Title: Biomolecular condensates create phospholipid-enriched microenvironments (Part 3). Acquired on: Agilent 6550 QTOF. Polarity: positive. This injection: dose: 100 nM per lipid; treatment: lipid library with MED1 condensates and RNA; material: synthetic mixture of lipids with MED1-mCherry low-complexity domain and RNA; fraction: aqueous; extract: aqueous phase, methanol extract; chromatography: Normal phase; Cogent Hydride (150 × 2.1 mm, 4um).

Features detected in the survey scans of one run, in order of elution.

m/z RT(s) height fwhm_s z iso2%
473.265 1067 8.5e3 147 - -
283.263 1067 5.0e3 7 - -
361.047 1067 3.1e3 88 - -
195.067 1067 2.3e3 4 - -
397.341 1067 2.1e3 19 - -
182.969 1067 2.1e3 8 - -
740.063 1068 3.1e3 86 - -
203.144 1068 2.2e3 26 - -
179.069 1068 2.0e3 20 - -
400.253 1069 1.9e3 9 - -
171.101 1069 1.7e3 7 - -
308.280 1070 2.4e3 15 - -
207.137 1070 2.0e3 23 - -
147.113 1071 3.5e4 26 1 -
319.151 1071 1.9e3 12 - -
257.075 1072 2.1e3 21 - -
275.197 1072 2.0e3 6 - -
299.225 1073 8.1e3 51 - -
266.915 1073 2.9e3 56 - -
205.045 1073 2.3e3 21 - -
155.075 1073 2.1e3 22 - -
401.208 1073 1.9e3 18 - -
341.272 1074 4.6e3 55 - -
250.185 1074 2.8e3 34 - -
762.045 1074 2.6e3 40 - -
373.268 1074 2.1e3 7 - -
278.266 1074 2.0e3 7 - -
199.096 1074 1.6e3 6 - -
123.080 1075 2.0e3 16 - -
739.062 1076 1.1e4 95 - -
153.063 1076 6.9e3 99 - -
349.271 1076 3.5e3 90 - -
327.210 1077 6.9e3 40 - -
331.023 1077 2.4e3 37 - -
245.079 1077 2.3e3 7 - -
111.054 1077 2.2e3 7 - -
298.206 1077 2.0e3 9 - -
271.200 1078 3.1e3 39 - -
300.257 1078 2.0e3 10 - -
382.028 1079 7.8e3 74 - -
366.997 1079 6.9e3 50 - -
783.025 1079 6.5e3 66 - -
501.006 1079 6.5e3 59 - -
696.101 1079 4.2e3 99 - -
273.179 1079 3.5e3 28 - -
313.274 1079 3.4e3 14 - -
382.887 1079 2.8e3 49 - -
381.165 1080 1.8e4 90 1 -
120.987 1080 9.3e3 68 - -
300.885 1080 5.7e3 80 - -
259.196 1080 3.5e3 8 - -
280.205 1080 2.9e3 15 - -
360.906 1080 2.1e3 16 - -
300.226 1080 2.1e3 11 - -
232.064 1080 2.1e3 28 - -
157.086 1080 2.0e3 8 - -
429.186 1081 7.6e3 82 - -
144.985 1081 5.7e3 64 - -
341.020 1081 3.9e3 60 - -
222.962 1081 3.8e3 58 - -
299.255 1081 3.5e3 11 - -
469.078 1081 3.0e3 54 - -
106.996 1081 2.5e3 53 - -
583.009 1081 2.4e3 20 - -
228.985 1081 2.3e3 32 - -
308.991 1081 2.1e3 35 - -
457.042 1082 6.3e3 77 - -
88.978 1082 6.0e3 76 - -
281.137 1082 5.0e3 63 - -
305.246 1082 3.8e3 60 - -
598.955 1082 3.6e3 57 - -
319.224 1082 3.6e3 87 - -
367.259 1082 3.4e3 11 - -
287.230 1082 3.4e3 20 - -
567.014 1082 2.7e3 30 - -
361.197 1082 2.5e3 60 - -
382.942 1082 2.5e3 18 - -
284.993 1083 1.8e4 52 - -
360.047 1083 1.4e4 98 - -
332.185 1083 1.3e4 117 - -
515.008 1083 5.5e3 41 - -
304.965 1083 4.3e3 68 - -
259.201 1083 3.7e3 22 - -
323.156 1083 3.2e3 5 - -
435.033 1083 2.3e3 25 - -
479.024 1083 7.6e3 64 - -
259.016 1083 6.7e3 68 - -
339.038 1083 3.8e3 95 - -
321.204 1083 3.4e3 88 - -
298.243 1083 3.4e3 71 - -
319.261 1083 2.9e3 90 - -
326.939 1083 2.8e3 57 - -
344.225 1083 2.4e3 12 - -
241.004 1084 2.1e4 61 - -
313.236 1084 1.4e4 148 - -
159.001 1084 1.1e4 70 - -
128.954 1084 1.1e4 62 - -
352.081 1084 1.1e4 116 - -
761.044 1084 7.5e3 74 - -
471.057 1084 3.7e3 58 - -
254.982 1084 3.3e3 52 - -
289.247 1084 3.2e3 6 - -
198.985 1084 2.8e3 55 - -
399.320 1084 2.3e3 8 - -
297.132 1084 1.8e3 25 - -
226.988 1085 2.1e4 55 - -
403.008 1085 2.1e4 66 - -
395.042 1085 1.8e4 76 1 -
167.079 1085 5.5e3 106 - -
301.216 1085 5.0e3 10 - -
426.292 1085 4.5e3 99 - -
323.007 1085 3.8e3 58 - -
257.115 1085 3.5e3 64 - -
292.275 1085 2.2e3 8 - -
449.000 1086 5.5e3 47 - -
576.973 1086 4.2e3 74 - -
189.000 1086 3.7e3 62 - -
463.168 1086 3.6e3 63 - -
328.253 1086 2.9e3 43 - -
443.001 1086 2.4e3 36 - -
155.107 1086 2.3e3 13 - -
636.941 1086 2.2e3 11 - -
397.342 1086 2.0e3 8 - -
305.282 1086 1.9e3 6 - -
319.188 1086 1.8e3 7 - -
468.971 1086 1.7e3 8 - -
351.002 1087 4.1e4 50 1 -
62.981 1087 8.0e3 69 - -
463.029 1087 7.0e3 51 - -
300.939 1087 4.4e3 58 - -
217.082 1087 4.0e3 99 - -
261.145 1087 3.8e3 95 - -
451.168 1087 3.0e3 35 - -
531.002 1087 2.9e3 32 - -
230.175 1087 2.4e3 23 - -
575.042 1087 2.1e3 20 - -
373.060 1088 3.9e4 97 - -
316.161 1088 2.0e4 113 - -
433.005 1088 1.6e4 44 - -
81.031 1088 1.3e4 114 - -
397.160 1088 1.1e4 82 1 -
299.222 1088 7.9e3 24 - -
184.968 1088 5.9e3 76 - -
559.048 1088 3.7e3 55 - -
753.078 1088 3.5e3 81 - -
373.267 1088 2.0e3 8 - -
455.062 1089 4.8e3 69 - -
296.207 1089 3.8e3 9 - -
238.142 1089 3.7e3 28 - -
343.257 1089 3.6e3 44 - -
314.239 1089 3.6e3 95 - -
162.941 1089 3.1e3 54 - -
336.078 1089 2.8e3 46 - -
211.169 1089 2.0e3 16 - -
292.232 1089 1.7e3 10 - -
425.289 1090 1.9e4 98 - -
369.167 1090 9.0e3 64 - -
302.147 1090 7.7e3 107 - -
240.918 1090 7.7e3 72 - -
437.153 1090 6.9e3 67 - -
232.952 1090 6.9e3 85 - -
154.975 1090 6.8e3 73 - -
404.922 1090 3.2e3 58 - -
363.251 1090 3.2e3 95 - -
220.934 1090 2.7e3 40 - -
365.196 1090 2.7e3 8 - -
341.240 1090 2.5e3 10 - -
175.111 1090 1.9e3 21 - -
355.150 1091 2.1e4 93 - -
271.003 1091 4.9e3 41 - -
202.990 1091 2.9e3 53 - -
775.060 1091 2.8e3 63 - -
519.155 1091 2.5e3 32 - -
231.095 1091 2.3e3 12 - -
250.186 1091 2.3e3 8 - -
434.008 1091 2.1e3 21 - -
76.997 1092 1.5e4 85 - -
285.206 1092 1.3e4 150 - -
717.080 1092 1.3e4 106 - -
485.011 1092 7.5e3 47 - -
256.999 1092 3.2e3 56 - -
285.108 1092 2.8e3 64 - -
554.991 1092 2.6e3 33 - -
227.128 1092 2.5e3 20 - -
278.259 1092 2.4e3 14 - -
215.164 1092 2.2e3 11 - -
181.084 1092 2.2e3 14 - -
272.967 1092 1.8e3 6 - -
177.014 1093 2.4e4 91 - -
187.999 1093 1.7e4 64 - -
140.959 1093 1.6e4 84 - -
313.064 1093 5.7e3 74 - -
292.960 1093 3.6e3 51 - -
314.270 1093 2.0e3 28 - -
261.111 1094 9.9e3 124 - -
477.045 1094 8.4e3 59 - -
263.199 1094 6.0e3 103 - -
709.114 1094 5.4e3 101 - -
275.236 1094 2.8e3 10 - -
401.208 1094 2.5e3 20 - -
353.169 1094 2.2e3 30 - -
261.183 1094 2.0e3 11 - -
218.937 1095 2.4e4 89 - -
343.224 1095 7.5e3 59 - -
253.106 1095 3.7e3 64 - -
479.163 1095 3.0e3 58 - -
370.170 1095 2.2e3 36 - -
583.008 1095 1.7e3 6 - -
265.142 1096 5.0e3 102 - -
356.153 1096 4.7e3 86 - -
313.146 1096 4.2e3 31 - -
148.998 1096 2.9e3 73 - -
280.201 1096 2.5e3 8 - -
264.246 1096 2.4e3 14 - -
212.176 1096 2.0e3 9 - -
374.063 1097 6.6e3 88 - -
305.247 1097 4.5e3 44 - -
493.040 1097 3.6e3 75 - -
286.208 1097 3.1e3 72 - -
360.907 1097 2.2e3 10 - -
306.177 1097 1.8e3 20 - -
244.934 1098 1.1e4 103 - -
339.228 1098 4.0e3 12 - -
363.287 1098 2.8e3 89 - -
361.162 1098 2.4e3 60 - -
636.940 1098 2.3e3 13 - -
386.968 1098 2.1e3 23 - -
288.158 1099 4.5e3 72 - -
275.257 1099 3.9e3 98 - -
367.256 1099 3.8e3 9 - -
323.256 1099 3.5e3 94 - -
371.194 1099 2.5e3 20 - -
241.106 1099 2.4e3 8 - -
171.102 1099 2.4e3 33 - -
205.046 1099 2.2e3 17 - -
207.137 1099 2.0e3 12 - -
712.411 1099 1.9e3 12 - -
345.167 1100 1.1e4 100 - -
687.132 1100 6.1e3 108 - -
281.137 1100 5.0e3 37 - -
241.179 1100 4.8e3 107 - -
345.201 1100 3.0e3 16 - -
344.224 1100 2.7e3 15 - -
300.223 1100 2.2e3 12 - -
201.112 1100 2.0e3 16 - -
115.086 1100 1.9e3 16 - -
365.094 1101 1.4e4 132 - -
327.254 1101 1.0e4 137 - -
258.949 1101 5.4e3 79 - -
296.209 1101 4.5e3 16 - -
404.011 1101 3.0e3 51 - -
695.098 1102 1.6e4 137 - -
251.127 1102 5.4e3 106 - -
731.096 1102 4.7e3 83 - -
219.936 1102 3.4e3 63 - -
289.214 1102 2.8e3 42 - -
365.261 1102 2.6e3 10 - -
273.109 1102 2.5e3 22 - -
137.096 1102 2.3e3 9 - -
309.280 1102 2.1e3 18 - -
319.188 1102 1.8e3 8 - -
349.191 1103 9.8e3 120 - -
322.914 1103 6.3e3 93 - -
393.297 1103 4.3e3 91 - -
339.155 1103 4.2e3 71 - -
148.983 1103 2.1e3 13 - -
231.061 1104 1.7e4 102 - -
413.191 1104 3.4e3 75 - -
109.101 1104 2.7e3 66 - -
336.077 1104 2.2e3 13 - -
111.054 1104 2.1e3 9 - -
363.178 1105 1.3e4 121 - -
387.075 1105 7.5e3 79 - -
253.245 1105 2.1e3 12 - -
181.122 1105 1.9e3 13 - -
256.263 1105 1.9e3 5 - -
419.241 1106 7.0e3 93 - -
273.181 1106 3.4e3 7 - -
923.013 1106 3.3e3 94 - -
227.129 1106 2.6e3 4 - -
301.142 1107 3.4e4 129 - -
300.165 1107 1.8e4 112 - -
292.160 1107 4.8e3 83 - -
357.273 1107 3.6e3 86 - -
241.146 1107 3.2e3 11 - -
181.084 1107 3.0e3 34 - -
213.110 1107 2.7e3 10 - -
233.190 1107 2.5e3 15 - -
277.144 1108 1.9e4 121 - -
321.240 1108 5.6e3 94 - -
281.209 1108 4.1e3 81 - -
287.235 1108 3.8e3 22 - -
355.324 1108 2.1e3 18 - -
227.091 1108 1.9e3 7 - -
331.188 1109 1.5e4 93 - -
715.489 1109 8.2e3 130 - -
233.078 1109 7.8e3 107 - -
299.226 1109 6.8e3 4 - -
275.126 1109 4.0e3 86 - -
292.919 1109 3.1e3 81 - -
220.935 1109 3.0e3 29 - -
346.170 1109 3.0e3 27 - -
141.065 1109 2.9e3 82 - -
451.317 1109 2.6e3 90 - -
264.244 1109 2.6e3 9 - -
411.360 1109 2.5e3 15 - -
339.066 1110 5.3e3 101 - -
129.102 1110 3.4e3 96 - -
285.132 1110 2.7e3 51 - -
421.330 1110 2.2e3 14 - -
306.176 1110 1.8e3 8 - -
289.141 1111 1.0e4 109 1 -
176.139 1111 9.0e3 134 - -
243.937 1111 3.1e3 65 - -
259.165 1111 2.9e3 41 - -
323.155 1111 2.8e3 21 - -
201.149 1111 2.1e3 13 - -
314.272 1111 1.9e3 8 - -
273.218 1112 5.0e3 45 - -
217.105 1112 4.5e3 78 - -
336.928 1112 3.9e3 63 - -
280.205 1112 3.1e3 15 - -
270.143 1112 2.4e3 28 - -
268.162 1112 2.2e3 22 - -
248.134 1113 1.9e4 120 - -
140.068 1113 6.8e3 77 - -
211.095 1113 4.6e3 64 - -
253.105 1113 3.5e3 5 - -
487.302 1113 2.6e3 32 - -
300.226 1113 2.3e3 9 - -
241.107 1113 1.9e3 5 - -
297.240 1114 1.0e4 119 - -
121.051 1114 1.0e4 162 - -
199.175 1114 6.2e3 36 - -
263.163 1114 4.6e3 100 - -
711.408 1114 3.6e3 88 - -
305.208 1114 3.2e3 92 - -
201.113 1114 2.8e3 11 - -
675.467 1114 2.6e3 50 - -
215.164 1114 2.4e3 18 - -
401.301 1114 2.0e3 15 - -
679.418 1115 1.2e4 98 1 -
263.126 1115 3.3e3 74 - -
373.268 1115 2.6e3 28 - -
674.119 1116 5.5e3 108 - -
295.152 1116 4.9e3 10 - -
289.106 1116 3.7e3 93 - -
287.198 1116 3.7e3 100 - -
345.201 1116 3.4e3 26 - -
328.254 1116 2.9e3 31 - -
303.229 1116 2.8e3 78 - -
295.261 1116 2.7e3 21 - -
292.275 1116 2.4e3 8 - -
278.903 1117 8.8e3 98 - -
305.172 1117 8.3e3 98 - -
291.193 1117 8.1e3 125 - -
308.153 1117 6.8e3 96 - -
291.230 1117 5.7e3 109 - -
303.157 1117 4.5e3 92 - -
323.218 1117 4.1e3 98 - -
366.097 1117 2.7e3 60 - -
308.186 1117 2.5e3 5 - -
278.262 1117 2.3e3 22 - -
183.138 1117 1.9e3 9 - -
318.177 1118 5.4e3 46 - -
747.479 1118 5.2e3 59 - -
289.175 1118 3.3e3 84 - -
155.107 1118 2.7e3 32 - -
341.310 1118 2.2e3 10 - -
420.246 1118 2.0e3 10 - -
269.209 1119 1.1e4 151 - -
299.223 1119 8.0e3 37 - -
281.173 1119 7.6e3 118 - -
341.272 1119 4.6e3 26 - -
355.292 1119 4.6e3 90 - -
289.248 1119 4.5e3 22 - -
175.111 1119 3.2e3 32 - -
357.309 1119 3.0e3 34 - -
179.106 1119 2.8e3 14 - -
349.233 1119 2.7e3 65 - -
324.188 1119 2.4e3 10 - -
308.227 1119 2.1e3 22 - -
212.176 1119 1.9e3 6 - -
291.157 1120 2.3e4 102 - -
299.256 1120 4.3e3 28 - -
271.201 1120 3.8e3 16 - -
449.338 1120 3.2e3 82 - -
308.300 1120 2.6e3 44 - -
385.339 1120 2.4e3 10 - -
335.128 1121 6.6e3 93 - -
259.200 1121 4.6e3 37 - -
207.136 1121 3.1e3 9 - -
185.117 1121 2.9e3 51 - -
382.885 1121 2.4e3 12 - -
239.089 1121 2.4e3 55 - -
377.303 1121 2.3e3 12 - -
179.070 1121 2.2e3 18 - -
353.304 1121 2.1e3 14 - -
365.135 1122 5.3e3 89 - -
251.162 1122 5.2e3 99 - -
